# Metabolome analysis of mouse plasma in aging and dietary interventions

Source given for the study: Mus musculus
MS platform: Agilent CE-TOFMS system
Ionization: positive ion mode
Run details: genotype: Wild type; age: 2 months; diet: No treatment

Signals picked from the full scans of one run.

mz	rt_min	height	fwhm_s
65.958	6.54	9.2e3	15
66.775	6.54	3.5e3	4
87.080	6.57	2.5e3	7
129.033	6.58	1.2e4	18
311.260	6.58	3.7e3	6
129.029	6.59	1.3e4	16
65.790	6.59	1.2e4	8
311.254	6.59	4.0e3	7
67.517	6.59	2.2e3	7
68.024	6.60	4.0e3	7
117.010	6.61	2.3e3	3
487.365	6.62	2.5e3	9
183.210	6.62	2.3e3	11
162.991	6.67	3.1e3	6
70.065	6.68	9.9e3	4
489.318	6.68	4.8e3	5
375.361	6.68	2.3e3	6
419.383	6.69	2.5e3	5
100.076	6.69	2.5e3	93
67.389	6.71	2.4e3	9
97.171	6.72	5.3e3	31
66.719	6.72	3.9e3	11
66.563	6.74	4.7e3	5
66.587	6.74	4.4e3	7
129.033	6.75	1.1e4	6
288.254	6.75	6.0e3	92
66.230	6.77	7.8e3	3
66.446	6.77	5.2e3	5
355.287	6.80	4.9e3	7
116.996	6.81	5.1e3	11
162.995	6.81	3.9e3	13
66.314	6.82	6.5e3	5
66.160	6.83	1.3e4	18
66.672	6.83	4.1e3	4
165.021	6.83	2.9e3	15
164.992	6.83	2.8e3	15
101.013	6.83	2.7e3	9
68.024	6.84	3.8e3	16
83.149	6.84	2.3e3	5
66.785	6.85	3.6e3	3
64.019	6.85	2.4e3	45
93.052	6.87	5.1e3	24
67.176	6.88	3.5e3	7
391.343	6.90	2.5e3	93
182.037	6.92	3.1e3	4
66.230	6.93	8.0e3	5
66.530	6.93	4.9e3	5
201.111	6.93	2.4e3	13
311.254	6.95	3.9e3	11
162.990	6.97	3.4e3	6
66.418	7.00	5.6e3	6
55.037	7.01	1.0e4	7
66.813	7.01	3.7e3	5
67.025	7.01	3.3e3	12
129.033	7.02	1.2e4	12
197.229	7.02	2.3e3	91
297.238	7.03	2.4e3	11
162.995	7.04	3.3e3	13
64.877	7.04	2.2e3	5
311.260	7.05	4.0e3	9
67.451	7.05	2.3e3	3
107.072	7.07	3.4e3	5
87.087	7.08	5.8e3	25
66.160	7.09	1.3e4	6
66.253	7.09	7.7e3	7
66.756	7.09	3.7e3	4
355.280	7.10	5.8e3	65
93.091	7.13	5.3e3	105
68.023	7.13	3.9e3	10
107.069	7.13	3.5e3	9
93.050	7.15	4.6e3	26
182.037	7.15	2.5e3	3
165.007	7.17	2.6e3	9
67.304	7.18	2.7e3	10
67.370	7.20	2.5e3	5
223.107	7.21	2.3e3	14
311.254	7.22	4.0e3	10
162.990	7.23	3.8e3	5
101.009	7.23	2.6e3	42
201.111	7.23	2.3e3	4
66.884	7.24	3.4e3	8
267.234	7.24	2.2e3	45
66.024	7.25	8.5e3	8
67.030	7.25	3.1e3	10
66.502	7.27	5.3e3	5
66.446	7.28	5.7e3	7
93.054	7.28	5.0e3	7
251.073	7.30	2.8e3	19
66.324	7.31	6.3e3	7
66.028	7.32	8.4e3	11
164.992	7.32	2.7e3	6
66.206	7.33	9.9e3	5
107.072	7.33	3.4e3	12
68.072	7.34	2.5e3	8
311.260	7.35	4.3e3	6
162.995	7.38	3.6e3	5
66.182	7.39	1.2e4	5
151.094	7.39	4.8e3	92
68.021	7.39	4.0e3	19
182.032	7.39	2.7e3	39
